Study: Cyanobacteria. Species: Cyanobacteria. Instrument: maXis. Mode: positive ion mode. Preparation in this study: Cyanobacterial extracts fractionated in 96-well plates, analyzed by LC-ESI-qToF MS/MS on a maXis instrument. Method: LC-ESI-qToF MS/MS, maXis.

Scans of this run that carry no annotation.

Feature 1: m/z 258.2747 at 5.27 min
strong (>30%): 258.2783
medium (5-30%): 103.0725 123.1114 132.9441 143.0235 158.1115 179.1284 189.1620 204.1091 216.9351 224.2063 237.1857 243.2346 256.2679

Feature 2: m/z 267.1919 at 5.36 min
strong (>30%): 179.1446 185.1297 221.1540
medium (5-30%): 93.0714 95.0482 95.0824 105.0714 111.0854 133.0703 143.0852 161.1342 177.1275 203.1431 222.1534

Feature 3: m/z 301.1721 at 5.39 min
strong (>30%): 299.1602 301.1764
medium (5-30%): 105.0704 161.1313 162.9725 176.1494 178.0166 199.1408 200.1025 217.1960 224.1079 230.9315 286.1992 299.1967

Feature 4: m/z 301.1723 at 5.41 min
strong (>30%): 299.1608
medium (5-30%): 140.9199 149.0528 154.9515 197.1153 203.0071 242.2824 246.9172 263.2410 271.1332 283.1784 285.1428 292.9285 299.2711

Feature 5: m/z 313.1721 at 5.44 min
strong (>30%): 101.8677 142.9449 167.1077 169.0998 170.2015 171.0985 214.9141 229.0705 230.8891 237.2285 265.0946 267.2051 271.2749 311.2571

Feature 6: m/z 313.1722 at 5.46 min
strong (>30%): 129.0556 136.1204 143.0305 156.1430 159.0287 166.0186 169.0687 203.1718 229.0750 234.0298 235.1703 240.1250 280.8706 293.0717

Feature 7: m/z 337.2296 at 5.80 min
strong (>30%): 142.0800 143.0901 165.1682 182.1107 187.1107 191.0983 207.0971 255.1824 258.2780 294.9144 297.1791 299.1598 335.1256 335.1765

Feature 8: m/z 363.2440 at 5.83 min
strong (>30%): 297.1742 361.2350
medium (5-30%): 115.0399 155.0829 157.1020 158.9710 190.1010 205.0912 226.9457 249.1962 315.1670 323.2101 329.2384 361.1696

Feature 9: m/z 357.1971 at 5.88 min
strong (>30%): 88.8984 138.1084 146.9754 165.1325 170.8878 210.1116 230.1186 253.1612 279.1935 288.9238 346.6936 355.2069 355.2435 355.2790

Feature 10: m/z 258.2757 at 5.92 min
strong (>30%): 258.2786
medium (5-30%): 97.1311 105.0683 114.0940 115.0911 131.0462 133.1001 165.1720 189.1649 207.1769 229.0571 236.9987 256.2655 256.2974

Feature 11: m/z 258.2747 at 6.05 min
strong (>30%): 256.3001
medium (5-30%): 97.1037 119.0838 120.0893 123.1158 141.0878 154.0189 162.1384 183.1139 197.0595 214.0834 240.2777 256.2310 256.2630

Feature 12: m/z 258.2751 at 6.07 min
strong (>30%): 256.3011
medium (5-30%): 97.9902 107.0854 112.0876 119.0882 151.1133 164.9714 171.1220 173.0646 177.8892 234.9350 239.1915 245.0352 256.1194

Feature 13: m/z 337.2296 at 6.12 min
strong (>30%): 335.1241 337.2336
weak (<5%): 147.0814 149.0916 155.1100 169.1980 233.9170 257.7192 263.1957 283.1430 291.2116 297.6961 317.2548 335.1827

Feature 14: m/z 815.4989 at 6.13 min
strong (>30%): 815.5068
medium (5-30%): 169.1075 175.0919 187.1460 377.2172 445.1296 452.0977 480.1976 579.7854 667.2084 767.6399 790.0291 811.5635 812.5448

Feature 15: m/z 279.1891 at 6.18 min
strong (>30%): 149.0235
medium (5-30%): 94.9544 102.0948 149.0626 150.0265 154.0782 160.0846 173.0985 177.1599 205.0951 233.2236 263.0506 277.1228 279.1917

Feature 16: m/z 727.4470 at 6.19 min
strong (>30%): 270.9401 328.2317 333.1685 357.2718 366.9482 386.0982 419.1744 486.2006 585.3536 619.2241 639.7921 642.3570 701.2230 711.3309

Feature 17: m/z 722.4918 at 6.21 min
strong (>30%): 121.0690 133.0841 231.0858 308.2378 442.3001 722.5003
medium (5-30%): 269.1902 367.1312 403.2375 438.1368 445.2772 570.7781 585.8642 640.7791

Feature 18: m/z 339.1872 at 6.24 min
strong (>30%): 235.1316 301.1397 337.2379
medium (5-30%): 99.0767 170.1054 177.0883 188.1384 273.2183 292.9898 299.1540 301.0710 313.1701 333.2082 337.1996

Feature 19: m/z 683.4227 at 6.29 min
strong (>30%): 113.0589 156.9549 159.0112 196.1749 243.0701 300.9021 354.3022 365.1625 397.9156 416.8755 419.2165 587.7674 660.0977 679.4822

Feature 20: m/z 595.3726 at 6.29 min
strong (>30%): 595.3812
weak (<5%): 179.0698 215.0543 219.2099 228.1333 258.2982 309.2555 393.7144 436.6716 469.2285 509.2780 510.2711 518.8554 551.3885

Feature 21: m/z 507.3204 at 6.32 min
strong (>30%): 507.3276
weak (<5%): 127.0759 143.0592 214.1126 225.1341 230.1096 243.1198 250.1177 259.1241 303.1954 328.9352 421.2168 475.8510 495.6862

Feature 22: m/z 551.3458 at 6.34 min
strong (>30%): 111.0448 331.1673 336.1866 425.2215 439.1411 450.2631 455.9655 465.2525 485.3492 508.9995 517.9849 527.4725 527.5045 529.0003

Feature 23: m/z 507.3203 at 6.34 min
strong (>30%): 507.3267
medium (5-30%): 169.0997 381.1882 421.2188
weak (<5%): 155.0665 155.1026 156.1355 173.1246 242.9551 330.9812 413.1976 417.2410 448.4195 496.8030

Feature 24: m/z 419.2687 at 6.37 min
strong (>30%): 147.1176 187.1405 231.1763 239.1019 243.1753 271.1528 275.1625 287.2369 291.1189 292.1284 329.1153 363.1792 400.8466 408.9764

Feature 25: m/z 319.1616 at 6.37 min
strong (>30%): 319.1648
medium (5-30%): 165.0454 166.8221 169.1048 176.0251 201.1257 226.0200 239.1727 245.0411 263.2086 287.0809 291.0559 303.2539 317.1165

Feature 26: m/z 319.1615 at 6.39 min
strong (>30%): 131.9728 139.0338 152.0639 163.1486 205.1681 218.1562 226.0214 274.0776 276.9303 291.0607 295.9270 303.2368 317.1194 317.2014

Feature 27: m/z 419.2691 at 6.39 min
strong (>30%): 65.0514 142.0634 149.0188 151.9682 193.0789 230.1306 265.0428 284.9009 293.1401 316.9608 333.1755 371.1883 371.2305 406.0839

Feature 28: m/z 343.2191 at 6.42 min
strong (>30%): 107.0877 135.1145 149.0942 154.9986 188.1467 209.0809 232.9229 285.1867 297.1815 323.9010 324.2163 327.1921 340.3745 341.2466

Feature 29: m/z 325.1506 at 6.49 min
strong (>30%): 88.9022 187.0590 203.0413 208.0892 243.3090 245.0756 247.0925 283.9444 285.2774 286.3093 306.0159 307.7208 323.2148 323.2503

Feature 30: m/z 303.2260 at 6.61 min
strong (>30%): 119.0873 131.0864 135.1162 147.1178 159.1184 173.1340 187.1455 239.1807 240.1838 257.1907 258.1920 301.1418
medium (5-30%): 105.0738 183.1156
